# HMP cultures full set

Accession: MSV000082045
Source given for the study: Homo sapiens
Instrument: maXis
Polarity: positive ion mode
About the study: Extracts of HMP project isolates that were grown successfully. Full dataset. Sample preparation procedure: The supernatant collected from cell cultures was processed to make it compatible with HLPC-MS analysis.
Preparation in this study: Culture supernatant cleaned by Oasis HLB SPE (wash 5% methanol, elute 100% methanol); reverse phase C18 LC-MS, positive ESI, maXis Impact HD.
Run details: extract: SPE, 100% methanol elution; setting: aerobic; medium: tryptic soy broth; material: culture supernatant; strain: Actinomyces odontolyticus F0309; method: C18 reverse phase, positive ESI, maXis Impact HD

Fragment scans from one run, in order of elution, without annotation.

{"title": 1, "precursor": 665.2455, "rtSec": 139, "mzs": [86.0794, 136.0563, 201.0994, 203.0784, 229.0919, 300.1234, 366.1277, 435.1771, 463.1700, 665.2449], "intensities": [11, 19, 17, 100, 43, 34, 10, 24, 28, 16]}

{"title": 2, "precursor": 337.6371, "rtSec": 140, "mzs": [130.0279, 136.0537, 143.0953, 147.0533, 171.0875, 227.0716, 233.0974, 244.0970, 245.0995, 261.0893], "intensities": [16, 9, 69, 17, 19, 11, 18, 100, 12, 14]}

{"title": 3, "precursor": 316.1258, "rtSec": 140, "mzs": [104.0329, 112.0657, 120.0600, 129.0811, 183.0983, 188.0681, 200.1233, 213.0582, 229.1253, 272.1006], "intensities": [24, 17, 16, 29, 17, 19, 21, 18, 27, 100]}

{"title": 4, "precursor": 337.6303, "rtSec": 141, "mzs": [130.0256, 136.0502, 143.0921, 147.0500, 171.0846, 227.0662, 233.0923, 244.0914, 245.0966, 261.0851], "intensities": [22, 18, 79, 24, 18, 13, 22, 100, 12, 10]}

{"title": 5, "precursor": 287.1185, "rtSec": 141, "mzs": [112.0639, 116.0480, 117.0504, 120.0568, 142.0713, 155.0532, 169.0801, 186.1052, 214.0968, 215.0983], "intensities": [21, 100, 8, 12, 34, 11, 18, 19, 55, 12]}

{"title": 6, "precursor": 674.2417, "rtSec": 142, "mzs": [147.0462, 227.0640, 233.0889, 244.0876, 245.0708, 261.0792, 431.1606, 504.1635, 505.1601, 674.2416], "intensities": [11, 7, 20, 100, 18, 13, 10, 69, 22, 22]}

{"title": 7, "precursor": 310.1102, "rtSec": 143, "mzs": [84.0573, 104.0272, 120.0532, 129.0730, 147.0815, 217.0917, 226.1123, 244.1196, 245.0868, 245.1084], "intensities": [12, 78, 9, 8, 12, 14, 9, 100, 11, 11]}

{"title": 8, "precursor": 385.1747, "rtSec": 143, "mzs": [86.0729, 127.0580, 155.0486, 169.0976, 215.0975, 216.1002, 272.1104, 385.1736], "intensities": [10, 20, 15, 4, 100, 12, 30, 12]}

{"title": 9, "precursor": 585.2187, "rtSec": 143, "mzs": [86.0726, 131.0884, 183.0753, 199.0685, 227.0594, 229.0740, 242.1034, 344.1186, 345.1212, 585.2198], "intensities": [13, 9, 4, 11, 12, 8, 15, 100, 17, 8]}

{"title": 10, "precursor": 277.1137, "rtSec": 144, "mzs": [84.0197, 84.0555, 86.0716, 130.0167, 147.0411, 183.1078, 197.0863, 211.0979, 244.0757, 245.0815], "intensities": [88, 65, 100, 64, 27, 62, 30, 83, 38, 33]}

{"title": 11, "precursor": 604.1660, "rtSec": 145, "mzs": [136.0404, 169.0925, 227.0504, 233.0757, 261.0646, 326.0996, 360.1128, 489.1271, 490.1301, 604.1655], "intensities": [15, 14, 13, 10, 13, 9, 11, 36, 9, 100]}

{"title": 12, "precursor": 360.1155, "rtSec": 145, "mzs": [86.0691, 104.0235, 200.0913, 201.0592, 217.0828, 229.0487, 229.1022, 230.1049, 360.1155], "intensities": [5, 17, 7, 11, 5, 14, 100, 8, 30]}

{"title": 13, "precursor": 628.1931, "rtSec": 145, "mzs": [127.0527, 141.0657, 155.0431, 186.0793, 243.0795, 284.0607, 415.1275, 416.1302, 628.1934], "intensities": [8, 4, 13, 8, 4, 13, 100, 21, 9]}

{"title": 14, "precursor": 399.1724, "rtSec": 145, "mzs": [143.0815, 171.0732, 183.1051, 215.0902, 229.1020, 230.1045, 266.0538, 351.1239], "intensities": [10, 4, 5, 8, 100, 11, 13, 13]}

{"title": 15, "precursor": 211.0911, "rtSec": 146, "mzs": [86.0681, 87.0705, 98.0295, 127.0505, 138.0879, 154.0314, 155.1158, 183.1016, 184.1042, 211.0913], "intensities": [17, 2, 4, 1, 4, 10, 3, 11, 2, 100]}

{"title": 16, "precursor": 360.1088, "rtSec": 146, "mzs": [86.0680, 104.0210, 200.0890, 217.0790, 228.0782, 229.0453, 229.0983, 230.0998, 245.0686, 360.1093], "intensities": [27, 18, 34, 17, 12, 14, 100, 14, 13, 44]}

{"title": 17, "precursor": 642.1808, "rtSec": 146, "mzs": [115.0504, 198.0704, 226.0577, 355.0695, 357.0822, 396.1228, 472.1187, 473.1202, 525.1296, 642.1819], "intensities": [9, 10, 30, 12, 6, 5, 100, 19, 9, 17]}

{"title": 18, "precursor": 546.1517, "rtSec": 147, "mzs": [86.0666, 116.0335, 136.0350, 215.0800, 233.0665, 261.0544, 268.0952, 286.1013, 376.0892, 377.0947], "intensities": [13, 18, 28, 37, 48, 75, 16, 41, 100, 18]}

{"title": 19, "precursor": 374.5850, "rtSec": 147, "mzs": [84.0497, 104.0170, 130.0455, 147.0671, 167.0312, 185.0376, 217.0699, 233.0287, 244.0966, 245.0783], "intensities": [15, 17, 19, 16, 76, 38, 24, 42, 100, 15]}

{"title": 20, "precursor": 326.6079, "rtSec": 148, "mzs": [86.0632, 130.0055, 147.0281, 169.0799, 185.1066, 197.0673, 213.0939, 227.0333, 244.0551, 310.1205], "intensities": [32, 15, 22, 22, 43, 16, 18, 14, 100, 15]}

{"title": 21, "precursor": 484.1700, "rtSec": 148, "mzs": [86.0631, 127.0432, 155.0316, 185.1061, 213.0932, 215.0730, 272.0785, 273.0813, 385.1300, 484.1699], "intensities": [11, 21, 25, 12, 9, 70, 100, 11, 12, 37]}

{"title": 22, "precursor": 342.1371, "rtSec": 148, "mzs": [86.0627, 183.0925, 211.0789, 229.0845, 230.0873, 342.1375], "intensities": [11, 10, 10, 100, 11, 21]}

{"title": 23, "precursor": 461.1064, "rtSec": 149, "mzs": [157.0466, 205.0370, 229.0849, 230.0877, 233.0247], "intensities": [11, 14, 100, 10, 5]}

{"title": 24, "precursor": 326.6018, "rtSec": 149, "mzs": [86.0614, 130.0034, 147.0251, 169.0763, 185.1031, 197.0635, 213.0901, 227.0295, 244.0505, 310.1135], "intensities": [36, 13, 20, 21, 44, 14, 19, 15, 100, 13]}

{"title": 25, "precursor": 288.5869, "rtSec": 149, "mzs": [86.0613, 110.0300, 111.0327, 116.0278, 117.0300, 178.0743, 223.0828, 224.0851, 251.0692, 252.0715], "intensities": [26, 100, 8, 75, 6, 23, 38, 5, 44, 8]}

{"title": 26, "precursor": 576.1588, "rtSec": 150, "mzs": [110.0280, 116.0254, 178.0710, 183.0847, 211.0712, 223.0786, 251.0647, 326.0981, 461.1337, 576.1591], "intensities": [54, 15, 44, 37, 35, 54, 58, 60, 22, 100]}

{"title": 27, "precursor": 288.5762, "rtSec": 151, "mzs": [86.0581, 110.0260, 116.0234, 117.0268, 161.0483, 178.0678, 223.0742, 224.0775, 251.0603, 252.0628], "intensities": [28, 100, 90, 6, 5, 17, 44, 5, 59, 9]}

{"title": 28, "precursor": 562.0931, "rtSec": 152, "mzs": [104.0094, 130.0349, 175.0430, 185.0241, 203.0273, 229.0714, 230.0735, 316.0202, 360.0678], "intensities": [12, 6, 6, 10, 7, 100, 11, 9, 13]}

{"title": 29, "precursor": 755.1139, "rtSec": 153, "mzs": [86.0564, 167.0157, 184.0357, 212.0216, 229.0676, 309.0295, 440.0869, 441.0904, 527.0504, 755.1126], "intensities": [16, 14, 14, 42, 63, 12, 100, 22, 18, 49]}

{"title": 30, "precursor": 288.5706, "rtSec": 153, "mzs": [86.0568, 110.0238, 111.0260, 116.0206, 120.0303, 178.0622, 223.0701, 224.0698, 251.0537, 252.0587], "intensities": [22, 100, 6, 58, 19, 12, 41, 6, 29, 5]}

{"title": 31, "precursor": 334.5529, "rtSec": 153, "mzs": [86.0549, 125.0159, 156.0364, 167.0123, 184.0320, 201.0424, 202.0449, 212.0172, 229.0629, 309.0241], "intensities": [43, 11, 16, 23, 14, 100, 9, 57, 40, 9]}

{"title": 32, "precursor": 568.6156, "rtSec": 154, "mzs": [86.0554, 129.0463, 198.0436, 213.0007, 226.0283, 230.0213, 231.0229, 339.0686, 468.0629], "intensities": [6, 9, 7, 7, 19, 100, 13, 6, 6]}

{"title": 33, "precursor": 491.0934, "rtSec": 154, "mzs": [86.0552, 116.0185, 120.0274, 136.0171, 200.0597, 229.0633, 230.0658, 235.0503, 263.0347, 344.0461], "intensities": [6, 7, 11, 18, 7, 100, 12, 10, 7, 15]}

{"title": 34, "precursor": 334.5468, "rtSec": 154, "mzs": [86.0534, 125.0130, 156.0343, 167.0089, 184.0287, 194.9931, 201.0378, 202.0411, 212.0134, 229.0587], "intensities": [41, 8, 15, 15, 15, 8, 100, 7, 51, 48]}

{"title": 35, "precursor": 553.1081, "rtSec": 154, "mzs": [86.0530, 155.0493, 200.0543, 228.0381, 229.0585, 325.0532, 326.0727, 327.0753], "intensities": [5, 5, 12, 7, 27, 4, 100, 17]}

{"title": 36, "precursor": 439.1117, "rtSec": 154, "mzs": [86.0529, 98.0125, 116.0163, 125.9971, 183.0715, 211.0533, 229.0584, 326.0729, 327.0773, 439.1148], "intensities": [19, 10, 7, 12, 41, 67, 78, 100, 17, 37]}

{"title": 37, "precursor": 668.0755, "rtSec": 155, "mzs": [167.0065, 184.0268, 212.0097, 229.0544, 244.0220, 245.0069, 341.0359, 440.0613, 441.0650, 668.0739], "intensities": [18, 13, 43, 64, 12, 14, 17, 100, 23, 13]}

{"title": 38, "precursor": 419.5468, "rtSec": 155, "mzs": [127.0260, 155.0104, 183.0677, 212.9919, 217.0395, 230.0127, 245.0206, 337.0780, 365.0618, 399.0313], "intensities": [11, 30, 14, 17, 25, 100, 15, 38, 29, 15]}

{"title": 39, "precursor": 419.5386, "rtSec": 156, "mzs": [155.0078, 183.0642, 212.9881, 217.0336, 230.0085, 231.0101, 245.0164, 337.0724, 365.0542, 399.0238], "intensities": [25, 16, 12, 17, 100, 11, 12, 31, 28, 13]}

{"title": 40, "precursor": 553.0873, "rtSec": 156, "mzs": [86.0499, 155.0442, 200.0467, 228.0298, 229.0499, 325.0401, 326.0607, 327.0633], "intensities": [6, 4, 15, 8, 28, 4, 100, 16]}

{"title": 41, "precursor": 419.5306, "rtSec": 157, "mzs": [86.0480, 127.0228, 155.0039, 212.9846, 217.0293, 230.0042, 245.0109, 337.0652, 365.0480, 399.0160], "intensities": [12, 15, 21, 15, 29, 100, 12, 40, 37, 13]}

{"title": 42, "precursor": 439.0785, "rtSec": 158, "mzs": [86.0468, 116.0079, 183.0565, 211.0389, 213.0548, 229.0410, 324.0702, 325.0745, 326.0472, 439.0787], "intensities": [42, 29, 55, 100, 9, 43, 57, 9, 38, 85]}

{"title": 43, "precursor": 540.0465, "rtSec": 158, "mzs": [86.0467, 141.0285, 155.0386, 183.0200, 183.0563, 200.0395, 211.0385, 215.0319, 216.0358, 228.0219], "intensities": [24, 10, 14, 9, 18, 61, 12, 100, 10, 20]}

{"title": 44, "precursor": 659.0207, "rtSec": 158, "mzs": [120.0164, 141.0281, 169.0116, 199.0079, 226.9893, 229.0053, 245.0052, 344.0139, 657.0070, 659.0192], "intensities": [16, 18, 14, 12, 15, 11, 10, 44, 11, 100]}

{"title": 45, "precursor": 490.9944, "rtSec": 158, "mzs": [103.9951, 116.0079, 120.0168, 228.9878, 229.0408, 245.0072, 263.0100, 360.0162, 375.9876, 490.9944], "intensities": [44, 39, 77, 45, 48, 28, 51, 38, 80, 100]}

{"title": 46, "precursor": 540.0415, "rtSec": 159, "mzs": [86.0456, 155.0370, 183.0564, 200.0370, 211.0376, 215.0297, 216.0323, 228.0190, 308.0428, 316.0290], "intensities": [17, 9, 10, 55, 7, 100, 13, 15, 6, 8]}

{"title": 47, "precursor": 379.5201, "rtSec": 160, "mzs": [101.9972, 118.0217, 120.0160, 143.0423, 171.0244, 217.0237, 226.9875, 245.0054, 268.0315, 344.0115], "intensities": [55, 100, 41, 71, 57, 93, 66, 86, 55, 75]}

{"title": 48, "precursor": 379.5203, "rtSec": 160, "mzs": [101.9979, 118.0217, 143.0425, 171.0245, 217.0240, 226.9884, 229.0031, 245.0058, 268.0313, 344.0114], "intensities": [55, 100, 61, 47, 77, 59, 36, 71, 50, 69]}

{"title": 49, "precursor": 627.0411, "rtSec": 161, "mzs": [120.0157, 127.0177, 155.0001, 217.0238, 229.0399, 286.0350, 360.0130, 383.0391, 384.0419, 627.0418], "intensities": [9, 19, 29, 18, 53, 15, 11, 100, 19, 91]}

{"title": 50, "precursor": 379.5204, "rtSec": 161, "mzs": [101.9978, 118.0216, 143.0415, 171.0249, 217.0227, 226.9892, 229.0037, 245.0056, 268.0326, 344.0124], "intensities": [53, 100, 73, 55, 91, 61, 40, 64, 63, 71]}

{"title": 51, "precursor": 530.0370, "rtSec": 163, "mzs": [120.0158, 127.0185, 155.0007, 229.0398, 230.0428, 302.0002, 376.0367, 530.0362], "intensities": [5, 13, 20, 100, 13, 11, 8, 16]}

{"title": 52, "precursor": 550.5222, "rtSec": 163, "mzs": [136.0035, 155.0008, 183.0554, 217.0242, 229.9982, 231.0000, 235.0267, 263.0082, 337.0571, 365.0378], "intensities": [30, 19, 10, 12, 100, 11, 16, 8, 13, 17]}

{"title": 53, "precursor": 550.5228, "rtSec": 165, "mzs": [136.0036, 155.0010, 183.0558, 217.0246, 229.9985, 231.0002, 235.0264, 263.0077, 337.0571, 365.0392], "intensities": [17, 9, 7, 8, 100, 11, 16, 10, 10, 18]}

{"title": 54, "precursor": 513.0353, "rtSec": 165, "mzs": [83.9938, 86.0452, 120.0154, 171.0607, 195.0141, 199.0441, 217.0228, 229.0417, 244.9925, 455.0411], "intensities": [16, 15, 26, 34, 20, 14, 23, 11, 100, 17]}

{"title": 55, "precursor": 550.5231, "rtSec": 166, "mzs": [136.0037, 155.0008, 183.0552, 217.0246, 229.0420, 229.9978, 235.0278, 245.0018, 263.0091, 365.0414], "intensities": [39, 19, 13, 13, 14, 100, 15, 13, 12, 24]}

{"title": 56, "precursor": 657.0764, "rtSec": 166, "mzs": [171.0604, 199.0426, 263.0087, 264.0116, 360.0149, 361.0175, 395.0733, 459.0358, 657.0762], "intensities": [13, 13, 43, 7, 100, 25, 5, 10, 10]}

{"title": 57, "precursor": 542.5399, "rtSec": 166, "mzs": [120.0169, 169.0474, 197.0290, 215.0304, 229.0413, 229.9988, 263.0092, 264.0129, 360.0144, 361.0177], "intensities": [16, 25, 20, 34, 15, 19, 43, 11, 100, 20]}

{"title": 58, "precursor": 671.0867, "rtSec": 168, "mzs": [120.0164, 217.0252, 245.0073, 279.0328, 360.0156, 376.0404, 473.0454, 474.0483, 671.0857], "intensities": [7, 11, 6, 7, 7, 6, 100, 27, 9]}

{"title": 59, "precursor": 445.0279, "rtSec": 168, "mzs": [120.0171, 136.0045, 155.0002, 217.0250, 229.0417, 235.0271, 245.0073, 263.0099, 383.0429, 399.0058], "intensities": [13, 100, 15, 21, 36, 39, 17, 17, 49, 21]}

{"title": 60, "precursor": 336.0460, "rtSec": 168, "mzs": [86.0465, 98.0046, 120.0163, 132.0322, 171.0619, 183.0385, 195.0131, 199.0440, 217.0253, 296.0520], "intensities": [49, 12, 100, 33, 26, 14, 15, 10, 8, 13]}

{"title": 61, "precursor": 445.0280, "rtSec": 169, "mzs": [127.0198, 136.0042, 155.0011, 217.0253, 229.0400, 235.0270, 245.0053, 263.0084, 383.0411, 399.0099], "intensities": [18, 100, 24, 33, 51, 57, 18, 13, 47, 28]}

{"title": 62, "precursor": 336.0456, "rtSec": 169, "mzs": [86.0468, 120.0159, 125.9880, 132.0335, 167.0325, 171.0636, 183.0382, 195.0157, 199.0446, 296.0556], "intensities": [36, 100, 26, 22, 11, 31, 25, 12, 21, 12]}

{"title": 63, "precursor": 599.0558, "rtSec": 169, "mzs": [116.0050, 169.0461, 197.0300, 229.0427, 229.9982, 245.0050, 263.0102, 264.0113, 360.0147, 361.0147], "intensities": [10, 19, 22, 10, 10, 12, 48, 15, 100, 17]}

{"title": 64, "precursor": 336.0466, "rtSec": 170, "mzs": [86.0459, 98.0037, 120.0168, 132.0307, 171.0626, 183.0393, 217.0264, 279.0302, 296.0542, 314.0345], "intensities": [56, 21, 100, 37, 30, 23, 17, 16, 15, 14]}

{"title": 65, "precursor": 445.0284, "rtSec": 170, "mzs": [86.0452, 116.0080, 120.0191, 136.0028, 155.0015, 217.0228, 229.0442, 235.0252, 383.0432, 399.0155], "intensities": [33, 30, 37, 96, 37, 44, 57, 100, 49, 41]}

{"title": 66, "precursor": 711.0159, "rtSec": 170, "mzs": [86.0465, 120.0149, 181.0056, 226.0074, 278.0100, 331.0005, 395.0384, 428.0062, 599.0317, 698.0500], "intensities": [31, 25, 23, 26, 37, 41, 28, 100, 23, 24]}

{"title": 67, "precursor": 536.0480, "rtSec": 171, "mzs": [86.0472, 125.9883, 147.0025, 183.0187, 211.0400, 229.0419, 230.0464, 244.0087, 326.0469, 327.0507], "intensities": [10, 6, 5, 5, 4, 40, 6, 6, 100, 17]}

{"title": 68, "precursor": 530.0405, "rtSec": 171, "mzs": [116.0093, 120.0136, 127.0195, 154.9993, 215.0320, 229.0413, 230.0450, 301.9955, 360.0138, 530.0385], "intensities": [12, 10, 51, 37, 15, 100, 19, 15, 30, 17]}

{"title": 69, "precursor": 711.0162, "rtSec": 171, "mzs": [86.0466, 120.0163, 181.0060, 278.0135, 323.0135, 331.0000, 428.0072, 429.0082, 673.0101, 698.0493], "intensities": [42, 25, 23, 19, 23, 42, 100, 36, 35, 28]}

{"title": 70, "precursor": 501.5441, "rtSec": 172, "mzs": [86.0467, 120.0145, 136.0042, 155.0028, 185.0728, 213.0534, 217.0242, 229.0400, 245.0068, 383.0416], "intensities": [86, 36, 81, 33, 100, 51, 38, 100, 33, 51]}

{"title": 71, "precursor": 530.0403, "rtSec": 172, "mzs": [86.0439, 120.0165, 127.0195, 155.0024, 215.0327, 229.0409, 230.0414, 301.9998, 360.0143, 530.0347], "intensities": [10, 12, 17, 39, 11, 100, 13, 12, 18, 14]}

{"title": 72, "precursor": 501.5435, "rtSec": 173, "mzs": [86.0464, 120.0148, 136.0066, 183.0566, 185.0726, 213.0523, 217.0242, 229.0412, 245.0045, 383.0417], "intensities": [69, 22, 42, 18, 38, 49, 22, 100, 28, 29]}

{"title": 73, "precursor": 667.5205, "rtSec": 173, "mzs": [86.0466, 120.0172, 147.0006, 229.0432, 244.0085, 263.0115, 341.0157, 342.0154, 360.0197, 473.0447], "intensities": [35, 37, 25, 27, 73, 62, 100, 30, 76, 80]}

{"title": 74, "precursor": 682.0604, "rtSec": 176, "mzs": [86.0480, 173.0390, 197.0318, 226.0083, 263.0096, 339.9962, 360.0175, 361.0185, 453.0248, 653.0485], "intensities": [17, 15, 24, 27, 62, 24, 100, 22, 21, 21]}

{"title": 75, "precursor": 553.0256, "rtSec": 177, "mzs": [86.0475, 127.0192, 200.0423, 201.0245, 215.0213, 217.0298, 229.0386, 229.9999, 348.0276, 477.0171], "intensities": [42, 29, 100, 67, 31, 33, 36, 66, 31, 57]}

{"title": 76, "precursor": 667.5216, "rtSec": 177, "mzs": [183.0573, 229.0436, 244.0114, 268.0289, 341.0019, 341.0276, 360.0205, 440.0190, 473.0494, 474.0493], "intensities": [24, 68, 50, 26, 25, 32, 49, 29, 100, 31]}

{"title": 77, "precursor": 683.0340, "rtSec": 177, "mzs": [229.0400, 230.0007, 230.9994, 263.0109, 340.0006, 355.0151, 360.0188, 395.0790, 453.0390, 454.0327], "intensities": [11, 100, 10, 13, 5, 10, 23, 5, 5, 6]}

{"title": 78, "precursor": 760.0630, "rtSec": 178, "mzs": [226.9923, 244.0089, 263.0125, 265.0622, 293.0374, 321.0258, 360.0159, 517.0515, 707.0463, 758.0461], "intensities": [20, 100, 28, 30, 27, 21, 37, 25, 20, 21]}

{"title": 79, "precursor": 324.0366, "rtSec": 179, "mzs": [119.9923, 136.9989, 138.0063, 151.0092, 151.0457, 179.0269, 207.0196, 295.0154, 312.3486, 324.0365], "intensities": [9, 12, 11, 23, 18, 68, 9, 12, 10, 100]}

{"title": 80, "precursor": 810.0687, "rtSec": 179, "mzs": [125.9897, 183.0605, 229.0391, 229.9979, 263.0117, 308.0550, 360.0186, 361.0219, 459.0538, 638.0417], "intensities": [7, 5, 5, 5, 15, 7, 100, 19, 5, 8]}

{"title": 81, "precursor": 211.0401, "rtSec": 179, "mzs": [84.0375, 86.0487, 98.0044, 138.0626, 153.0510, 153.9966, 154.8600, 166.0403, 167.9805, 211.0410], "intensities": [5, 15, 12, 10, 5, 5, 5, 5, 5, 100]}

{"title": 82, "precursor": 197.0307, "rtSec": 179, "mzs": [100.0265, 113.0074, 124.0485, 125.8972, 155.0030, 167.9519, 169.0489, 169.9731, 192.9075, 197.0296], "intensities": [6, 6, 6, 4, 7, 6, 11, 6, 5, 100]}

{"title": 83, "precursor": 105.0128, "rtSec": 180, "mzs": [76.9898, 79.0065, 102.9988, 105.0115], "intensities": [4, 11, 4, 100]}

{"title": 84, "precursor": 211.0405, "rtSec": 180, "mzs": [84.9108, 86.0477, 98.0051, 111.0201, 123.0145, 125.9753, 153.9992, 164.0339, 183.0604, 211.0396], "intensities": [4, 30, 10, 4, 4, 3, 5, 4, 9, 100]}

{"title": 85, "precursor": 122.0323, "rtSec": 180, "mzs": [79.0128, 102.9981, 105.0135, 106.0151, 122.0333], "intensities": [7, 11, 100, 13, 16]}

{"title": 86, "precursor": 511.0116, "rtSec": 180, "mzs": [129.9969, 130.9993, 209.0020, 227.0075, 228.0120, 229.0452, 230.0454, 254.9880, 255.9920, 282.9706], "intensities": [46, 7, 8, 52, 26, 30, 5, 100, 15, 52]}

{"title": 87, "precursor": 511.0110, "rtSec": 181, "mzs": [86.0470, 129.9983, 221.9891, 227.0076, 228.0067, 229.0438, 254.9887, 255.9893, 282.9690, 322.7229], "intensities": [8, 59, 5, 100, 15, 18, 85, 25, 40, 6]}

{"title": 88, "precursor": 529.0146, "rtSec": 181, "mzs": [86.0469, 129.9983, 130.9997, 227.0069, 228.0092, 229.0423, 254.9901, 255.9907, 282.9704, 379.9782], "intensities": [13, 63, 16, 96, 18, 30, 100, 11, 71, 22]}

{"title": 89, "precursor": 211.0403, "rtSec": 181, "mzs": [86.0452, 95.0314, 136.8493, 136.9969, 138.0541, 151.9915, 153.9927, 155.0859, 184.0563, 211.0409], "intensities": [13, 4, 5, 7, 12, 5, 7, 5, 5, 100]}

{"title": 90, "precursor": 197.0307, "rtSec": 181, "mzs": [125.0546, 133.8996, 153.0679, 153.9950, 154.9165, 154.9983, 169.0471, 171.0065, 177.9703, 197.0311], "intensities": [10, 7, 9, 17, 6, 6, 23, 7, 6, 100]}

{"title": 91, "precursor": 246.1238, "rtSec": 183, "mzs": [95.0345, 106.0309, 132.8911, 157.9333, 172.0283, 173.0309, 181.0088, 182.9202, 211.0390, 246.1231], "intensities": [13, 8, 8, 8, 7, 5, 12, 8, 5, 100]}

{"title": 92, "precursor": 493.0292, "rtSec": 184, "mzs": [194.0226, 195.0282, 215.0356, 223.0348, 269.0229, 278.9986, 348.0258, 376.0028, 377.0100, 493.0284], "intensities": [100, 20, 15, 71, 16, 72, 35, 26, 15, 15]}

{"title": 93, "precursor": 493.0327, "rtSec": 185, "mzs": [124.0160, 194.0229, 194.0887, 223.0343, 279.0014, 291.0133, 348.0323, 376.0032, 377.0033, 448.4734], "intensities": [24, 100, 17, 50, 46, 17, 32, 27, 19, 19]}

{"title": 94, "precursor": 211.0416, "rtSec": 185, "mzs": [86.0489, 98.0068, 138.9370, 150.9677, 152.0163, 153.9935, 165.0241, 166.0352, 183.0628, 211.0401], "intensities": [26, 10, 3, 3, 3, 6, 3, 4, 7, 100]}

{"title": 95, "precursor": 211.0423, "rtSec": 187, "mzs": [80.0044, 86.0480, 98.0216, 136.0425, 153.9966, 166.9009, 168.8593, 182.9303, 183.0565, 211.0404], "intensities": [7, 34, 7, 5, 12, 5, 5, 5, 10, 100]}

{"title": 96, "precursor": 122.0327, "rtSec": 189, "mzs": [76.9939, 97.9412, 105.0133, 106.0152, 113.8864, 122.0345], "intensities": [5, 4, 100, 12, 5, 15]}

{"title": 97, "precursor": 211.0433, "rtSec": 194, "mzs": [81.0224, 84.9125, 86.0486, 87.0528, 98.0068, 114.0268, 138.0612, 157.0106, 183.0586, 211.0427], "intensities": [6, 7, 27, 7, 11, 6, 10, 6, 17, 100]}

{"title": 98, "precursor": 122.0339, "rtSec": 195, "mzs": [79.0081, 101.9226, 102.9992, 103.9564, 105.0145, 106.0182, 109.9555, 122.0347], "intensities": [9, 5, 11, 10, 100, 13, 6, 25]}

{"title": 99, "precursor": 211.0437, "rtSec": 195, "mzs": [86.0483, 93.0194, 114.0347, 138.0557, 154.0017, 155.0799, 166.0402, 179.8691, 183.0590, 211.0435], "intensities": [14, 4, 4, 3, 4, 3, 3, 4, 8, 100]}

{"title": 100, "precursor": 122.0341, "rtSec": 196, "mzs": [79.0104, 80.9884, 91.9746, 103.0036, 105.0140, 106.0181, 107.9835, 122.0340], "intensities": [14, 4, 5, 5, 100, 24, 6, 21]}
